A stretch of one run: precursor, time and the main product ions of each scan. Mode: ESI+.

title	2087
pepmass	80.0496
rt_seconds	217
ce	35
m/z, relative abundance
53.039, 9
80.050, 100

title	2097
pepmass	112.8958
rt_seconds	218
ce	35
m/z, relative abundance
50.557, 95
51.195, 77
61.703, 86
62.989, 83
63.613, 100
66.597, 86
91.071, 80
111.331, 75

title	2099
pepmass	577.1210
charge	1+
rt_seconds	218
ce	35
m/z, relative abundance
175.001, 7
177.000, 9
307.045, 29
308.048, 26
309.043, 100

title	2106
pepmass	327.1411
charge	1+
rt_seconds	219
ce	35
m/z, relative abundance
59.061, 100
137.046, 4

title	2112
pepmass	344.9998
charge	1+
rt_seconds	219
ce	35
m/z, relative abundance
58.988, 12
67.033, 13
212.958, 32
345.000, 100

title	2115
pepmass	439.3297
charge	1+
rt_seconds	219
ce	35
m/z, relative abundance
63.935, 21
102.092, 23
202.181, 100
307.045, 53

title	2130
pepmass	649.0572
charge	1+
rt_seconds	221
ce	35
m/z, relative abundance
112.896, 100
307.045, 11
345.001, 36

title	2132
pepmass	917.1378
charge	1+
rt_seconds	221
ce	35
m/z, relative abundance
112.896, 100
307.045, 15
345.001, 87
345.024, 5
380.977, 25

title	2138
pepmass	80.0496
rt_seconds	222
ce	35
m/z, relative abundance
53.039, 8
80.050, 100

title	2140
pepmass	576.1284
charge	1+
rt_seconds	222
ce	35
m/z, relative abundance
175.002, 14
307.045, 100
308.048, 54

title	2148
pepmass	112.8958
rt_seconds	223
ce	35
m/z, relative abundance
95.095, 40
97.984, 36
103.991, 43
112.896, 100

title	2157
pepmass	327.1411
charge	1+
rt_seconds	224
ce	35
m/z, relative abundance
59.061, 100

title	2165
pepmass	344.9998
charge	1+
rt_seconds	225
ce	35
m/z, relative abundance
112.896, 30
212.958, 24
279.169, 22
292.085, 20
345.001, 100

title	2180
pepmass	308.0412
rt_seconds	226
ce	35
m/z, relative abundance
54.966, 22
57.034, 100
77.107, 26
175.002, 30
176.006, 25
286.992, 24

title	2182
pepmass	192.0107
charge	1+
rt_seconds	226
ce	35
m/z, relative abundance
57.792, 23
70.597, 28
83.386, 28
99.457, 25
145.518, 25
151.256, 25
166.352, 27
173.536, 100
186.751, 26

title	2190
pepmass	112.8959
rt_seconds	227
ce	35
m/z, relative abundance
84.081, 43
89.968, 40
112.896, 100

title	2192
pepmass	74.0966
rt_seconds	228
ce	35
m/z, relative abundance
50.690, 3
74.097, 100

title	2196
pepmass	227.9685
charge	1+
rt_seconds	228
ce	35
m/z, relative abundance
95.874, 100
106.113, 96
174.873, 96

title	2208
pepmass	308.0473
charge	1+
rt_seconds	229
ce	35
m/z, relative abundance
57.034, 100
59.049, 37
157.122, 23
204.014, 17

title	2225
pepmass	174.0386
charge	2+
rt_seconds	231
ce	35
m/z, relative abundance
53.816, 13
59.694, 12
67.053, 12
75.375, 12
83.571, 12
90.284, 12
100.076, 20
123.058, 13
132.081, 20
144.081, 14
174.039, 100
190.628, 13
223.618, 13
228.172, 13

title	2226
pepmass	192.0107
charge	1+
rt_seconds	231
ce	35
m/z, relative abundance
50.005, 46
54.009, 47
60.031, 49
91.054, 100
100.112, 45
174.923, 56

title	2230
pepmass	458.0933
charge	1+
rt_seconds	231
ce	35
m/z, relative abundance
88.108, 14
112.896, 16
143.922, 15
176.935, 14
190.013, 100
255.746, 14
307.045, 42

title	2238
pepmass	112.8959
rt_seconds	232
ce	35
m/z, relative abundance
56.050, 22
84.069, 19
96.967, 21
101.958, 21
112.896, 100

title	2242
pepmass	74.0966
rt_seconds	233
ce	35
m/z, relative abundance
71.285, 3
74.097, 100

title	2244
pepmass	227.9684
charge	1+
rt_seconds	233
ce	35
m/z, relative abundance
84.081, 100
211.181, 82
219.786, 81
220.974, 80
227.968, 99

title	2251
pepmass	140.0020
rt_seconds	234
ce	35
m/z, relative abundance
65.979, 74
69.034, 100
135.032, 80

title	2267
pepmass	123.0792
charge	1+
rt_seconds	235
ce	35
m/z, relative abundance
53.392, 34
54.254, 33
60.641, 37
68.316, 37
80.050, 100
82.053, 95
105.476, 38

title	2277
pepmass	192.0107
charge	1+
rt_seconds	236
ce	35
m/z, relative abundance
52.006, 46
60.962, 55
61.974, 54
91.055, 100
99.931, 52

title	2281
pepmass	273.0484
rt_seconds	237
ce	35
m/z, relative abundance
81.003, 100
112.896, 78
122.082, 81
130.095, 84
141.978, 89
190.067, 77
273.049, 87

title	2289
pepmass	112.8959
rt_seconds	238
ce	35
m/z, relative abundance
55.010, 20
112.896, 100

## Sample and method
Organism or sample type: Vibrio cholerae
Mass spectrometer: Thermo Fusion Orbitrap
Sample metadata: material: bacterial cells; strain: N16961 background; method: hilic pos
Title: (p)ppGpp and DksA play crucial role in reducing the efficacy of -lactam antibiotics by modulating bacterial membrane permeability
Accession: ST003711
